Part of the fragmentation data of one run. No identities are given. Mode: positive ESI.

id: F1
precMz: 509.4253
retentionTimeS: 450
productMz: [71.090,83.088,85.105,87.048,89.064,90.067,97.105,99.122,107.074,111.122,113.137,117.095,127.152,133.091,134.095,141.169,177.119,178.123,183.218,195.131,205.101,221.146,239.160,274.192,283.186,296.205,296.707,297.207,318.219,327.215,507.328]
RelativeIntensity: [8,2,16,3,82,5,3,4,3,3,3,4,3,100,6,2,32,3,8,3,2,3,4,5,6,41,12,3,2,9,3]

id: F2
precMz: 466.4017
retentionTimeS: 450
productMz: [71.090,85.105,87.047,89.064,90.069,97.105,99.120,107.075,111.121,113.136,117.096,127.153,133.091,134.094,141.169,151.103,153.000,161.072,162.986,177.119,178.123,180.997,183.217,191.114,195.132,199.008,237.060,239.159,252.176,253.178,283.187,311.137,318.218,333.204,421.370]
RelativeIntensity: [12,26,3,100,3,3,3,4,4,4,3,4,88,7,3,4,7,5,11,27,4,45,4,2,5,9,5,7,21,2,14,3,3,2,3]

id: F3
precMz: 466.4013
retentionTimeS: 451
productMz: [69.073,71.089,83.091,85.105,87.048,89.064,90.067,97.105,99.123,107.074,111.121,113.137,127.153,133.091,134.095,151.103,153.001,161.070,162.985,177.119,178.122,180.997,183.218,191.113,195.130,199.007,237.060,239.157,252.176,283.185]
RelativeIntensity: [3,12,3,24,3,100,4,2,4,4,3,2,3,83,6,4,4,3,7,23,2,25,4,2,5,5,2,7,10,10]

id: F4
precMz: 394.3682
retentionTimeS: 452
productMz: [71.089,72.091,85.105,89.064,93.074,95.090,99.121,107.075,113.137,121.106,127.154,131.092,133.091,134.093,135.126,145.108,146.109,147.121,148.062,151.103,157.108,159.123,161.141,177.120,195.131,196.135,230.162,251.090,377.341]
RelativeIntensity: [12,8,47,86,7,11,8,9,10,9,9,7,90,11,7,21,6,7,7,30,36,18,10,23,100,14,20,14,25]

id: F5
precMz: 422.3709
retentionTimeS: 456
productMz: [71.089,83.088,85.105,87.047,89.063,90.067,99.118,106.992,107.073,109.104,113.138,121.105,133.091,134.094,134.988,151.100,153.000,162.984,163.987,177.119,180.996,182.000,195.130,199.006,230.160,237.053,239.158,240.167,255.072,274.193,361.316,407.337]
RelativeIntensity: [11,3,26,4,97,6,3,3,4,3,3,4,75,7,15,10,58,38,2,14,100,3,9,17,3,2,24,2,2,2,2,4]

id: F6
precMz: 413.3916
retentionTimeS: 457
productMz: [81.073,95.089,105.075,107.089,117.073,119.090,121.106,123.120,131.090,133.108,135.121,145.105,147.121,149.135,157.107,159.122,160.126,161.138,171.124,173.139,175.154,187.154,189.170,199.157,201.172,213.170,215.185,227.187,241.204,255.216,355.294,395.381,396.384,397.384,411.374,413.393]
RelativeIntensity: [14,40,23,22,16,15,26,17,26,34,20,32,25,18,27,98,14,52,14,42,12,21,12,15,16,35,14,12,18,21,17,100,41,12,50,51]

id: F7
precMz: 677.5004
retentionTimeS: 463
productMz: [133.090,337.114,338.119,355.288,365.146,366.148,675.485,677.501]
RelativeIntensity: [1,6,1,1,12,2,2,100]

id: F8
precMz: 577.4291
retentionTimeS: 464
productMz: [397.358,398.362,575.430,577.437]
RelativeIntensity: [30,9,100,6]

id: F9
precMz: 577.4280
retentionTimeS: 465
productMz: [397.358,398.361,575.429,577.436]
RelativeIntensity: [23,7,100,6]

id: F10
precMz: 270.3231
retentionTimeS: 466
productMz: [71.090,79.057,85.105,270.324]
RelativeIntensity: [9,5,13,100]

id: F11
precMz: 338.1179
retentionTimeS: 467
productMz: [98.978,109.103,116.988,133.106,135.001,145.102,159.000,159.124,175.155,177.013,185.137,195.022,199.151,219.025,338.120]
RelativeIntensity: [100,23,48,25,31,19,65,27,16,62,15,20,14,24,48]

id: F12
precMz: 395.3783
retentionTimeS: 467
productMz: [81.073,91.057,93.073,95.089,105.073,107.089,109.104,111.120,117.073,119.089,121.105,123.120,129.074,131.089,133.105,135.121,137.136,143.090,145.105,146.109,147.121,149.136,157.106,159.121,160.125,161.137,163.153,171.121,173.138,185.138,187.153,199.153,213.170,241.201,255.218,395.379]
RelativeIntensity: [21,12,14,31,25,22,23,7,15,16,13,14,7,34,50,16,8,9,100,13,54,13,27,98,12,24,7,9,26,13,8,21,17,9,11,79]

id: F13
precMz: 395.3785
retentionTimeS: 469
productMz: [81.072,91.057,93.073,95.088,105.073,107.088,109.105,111.120,117.073,119.089,121.104,123.120,131.088,133.105,135.120,137.137,143.090,145.105,146.109,147.121,149.138,157.106,159.121,160.124,161.138,163.152,171.121,173.137,175.153,185.137,187.153,199.154,213.169,241.200,255.217,395.378]
RelativeIntensity: [23,14,12,31,28,25,25,8,16,17,16,17,33,48,17,11,13,100,11,56,11,28,94,11,24,8,8,23,8,13,12,22,17,11,9,69]

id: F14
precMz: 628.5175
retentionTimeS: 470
productMz: [71.088,85.104,89.062,97.103,99.121,107.077,113.136,117.094,127.154,133.089,134.094,141.167,149.064,155.185,175.103,177.117,178.120,197.230,221.146,241.259,261.116,283.181,285.289,293.218,329.320,334.103,337.108,338.113,409.139,415.266,416.272,507.213,611.492,612.489,625.409,628.513]
RelativeIntensity: [7,14,50,6,6,4,5,4,7,100,6,11,4,5,5,45,6,11,12,4,13,6,11,5,5,4,5,4,14,24,8,4,24,9,7,17]

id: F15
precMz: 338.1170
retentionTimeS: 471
productMz: [98.978,107.087,116.989,123.122,133.107,135.001,145.106,159.000,159.122,177.014,338.119]
RelativeIntensity: [99,28,78,21,29,29,47,86,25,45,100]

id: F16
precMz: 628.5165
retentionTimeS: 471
productMz: [71.088,85.103,87.048,89.063,99.119,109.106,113.136,117.095,119.089,127.151,133.090,134.094,141.167,149.062,155.184,175.103,177.117,197.231,221.147,261.118,285.287,309.199,325.202,327.215,329.315,334.107,337.112,409.137,415.264,416.265,441.330,611.488,612.498,625.416,626.408,628.511]
RelativeIntensity: [6,4,4,52,5,4,6,6,5,4,100,11,4,7,5,3,29,14,10,8,6,5,7,4,7,4,13,5,19,4,4,20,8,7,5,17]

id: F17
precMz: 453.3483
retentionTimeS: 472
productMz: [85.107,89.062,95.088,109.105,133.089,135.081,135.121,137.099,137.136,147.119,161.138,163.117,177.133,187.155,189.168,191.114,195.128,205.165,206.165,215.148,229.164,230.168,233.159,234.164,239.154,247.175,367.305,383.340,395.213,425.351,435.336,436.340,437.350,439.332,451.280,453.345]
RelativeIntensity: [3,7,3,3,7,3,4,3,3,3,4,5,3,3,5,3,4,21,3,6,18,3,21,5,5,5,3,7,8,6,14,5,7,3,100,41]

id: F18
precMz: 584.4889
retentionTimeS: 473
productMz: [71.089,85.104,89.062,90.066,99.119,107.072,113.136,117.095,133.090,134.091,141.167,145.103,177.117,178.119,197.231,221.146,227.136,239.155,241.259,270.324,285.289,371.233,372.249,409.357,483.370,484.388,567.469,568.471,581.401,584.491]
RelativeIntensity: [7,27,59,5,5,6,6,8,100,6,14,4,49,5,11,8,6,6,5,9,6,29,6,12,6,5,22,7,6,13]

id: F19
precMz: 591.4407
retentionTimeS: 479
productMz: [393.361,411.372,412.376,413.380,429.384,589.443]
RelativeIntensity: [2,100,32,5,4,14]

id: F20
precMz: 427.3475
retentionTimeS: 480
productMz: [81.073,85.031,85.107,107.090,109.105,119.091,133.108,135.086,135.119,147.120,151.080,155.095,157.103,173.138,175.119,185.132,201.170,203.188,211.152,213.170,243.179,259.214,273.228,297.232,311.234,311.302,312.307,353.331,381.324,382.328,383.338,393.361,409.319,411.371,425.340,427.348]
RelativeIntensity: [2,2,1,3,2,3,1,1,2,2,2,1,3,1,2,1,2,2,1,2,4,2,7,2,2,54,5,2,28,9,3,2,1,4,2,100]

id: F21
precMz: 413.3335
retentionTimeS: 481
productMz: [95.089,109.104,123.119,131.087,133.104,135.121,157.103,159.084,159.121,161.102,171.119,175.116,175.155,191.181,197.134,239.179,245.234,322.355,378.418,393.364,397.323,411.317,411.372,413.334]
RelativeIntensity: [1,2,1,1,1,1,1,1,2,1,1,1,1,1,1,1,1,1,1,1,1,2,14,100]

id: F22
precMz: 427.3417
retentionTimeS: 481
productMz: [81.071,95.090,107.086,121.103,135.085,135.122,137.134,147.122,149.136,151.079,157.106,159.121,161.100,171.119,175.115,180.997,185.139,213.166,215.148,225.169,243.177,273.230,311.243,311.301,312.304,325.262,339.277,340.281,341.292,353.290,381.323,382.327,393.359,409.321,411.372,425.337]
RelativeIntensity: [5,5,6,9,5,8,7,7,5,6,9,6,6,4,9,5,7,7,6,8,7,7,6,100,15,5,7,19,7,4,46,12,8,8,8,5]

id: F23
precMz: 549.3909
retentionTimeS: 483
productMz: [131.075,201.117,243.127,337.111,381.197,421.228,422.235,545.422,546.417,547.321,547.375,547.426,549.390]
RelativeIntensity: [1,1,1,2,1,1,1,1,12,1,7,5,100]

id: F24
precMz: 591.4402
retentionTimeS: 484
productMz: [411.372,412.376,413.380,429.383,589.443]
RelativeIntensity: [100,33,5,3,95]

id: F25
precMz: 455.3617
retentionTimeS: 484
productMz: [95.089,107.089,109.105,119.088,121.068,121.105,123.120,133.104,135.121,137.137,147.120,149.137,161.102,161.137,173.138,175.152,187.153,189.168,193.165,203.150,215.148,217.163,233.196,283.210,369.326,393.359,403.347,419.343,421.357,422.359,437.350,438.357,439.368,440.372,453.340,455.363]
RelativeIntensity: [1,2,1,2,1,2,1,3,1,1,2,3,1,2,3,3,3,2,2,2,3,1,1,1,2,1,3,2,35,10,14,4,10,3,1,100]

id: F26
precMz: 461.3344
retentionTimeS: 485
productMz: [95.088,107.090,119.091,121.104,133.106,135.119,142.063,145.105,149.135,155.073,161.137,162.138,171.065,173.137,175.153,176.157,187.152,189.136,191.186,193.163,201.172,216.148,225.170,293.140,379.348,404.348,422.359,423.364,425.339,440.373,441.344,441.373,458.365,459.319,459.367,461.335]
RelativeIntensity: [1,2,1,3,1,1,2,1,1,1,1,1,2,1,2,2,2,1,2,2,1,1,1,3,1,2,20,5,1,6,2,3,21,3,9,100]

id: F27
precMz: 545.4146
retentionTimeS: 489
productMz: [109.104,121.068,133.088,217.203,233.087,289.264,333.286,337.111,338.111,543.406,545.415]
RelativeIntensity: [1,1,1,1,1,1,1,3,1,2,100]

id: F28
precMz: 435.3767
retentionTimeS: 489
productMz: [71.088,81.072,85.104,89.062,91.056,95.089,97.103,107.090,109.104,121.103,123.121,135.118,161.137,239.146,285.284,341.313,342.315,389.355]
RelativeIntensity: [5,9,8,7,5,15,4,5,14,6,8,5,6,4,6,100,13,5]

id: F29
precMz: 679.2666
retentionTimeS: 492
productMz: [337.112,338.117,339.118,365.144,366.149,676.462,677.491]
RelativeIntensity: [42,10,2,100,25,2,6]

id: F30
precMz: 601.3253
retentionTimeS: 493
productMz: [159.023,177.033,179.072,180.075,197.082,213.034,215.048,241.029,259.040,260.043,287.109,315.103,316.108,317.108,333.114,369.115,371.135,397.112,415.121,427.195,443.190,445.206,471.187,472.188,489.196,499.254,500.257,501.269,502.272,527.250,528.252,545.260,546.266,547.265,599.425,601.325]
RelativeIntensity: [1,3,13,1,1,1,2,1,15,1,1,39,5,1,1,1,1,1,1,1,4,2,10,2,1,11,3,5,2,15,4,15,4,1,2,100]

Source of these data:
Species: Homo sapiens
Instrument: maXis
Preparation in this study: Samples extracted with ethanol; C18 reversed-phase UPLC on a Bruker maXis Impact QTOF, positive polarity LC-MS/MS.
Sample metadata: material: feces; method: C18 RP-UPLC maXis Impact positive mode; clinical group: healthy late preterm infant
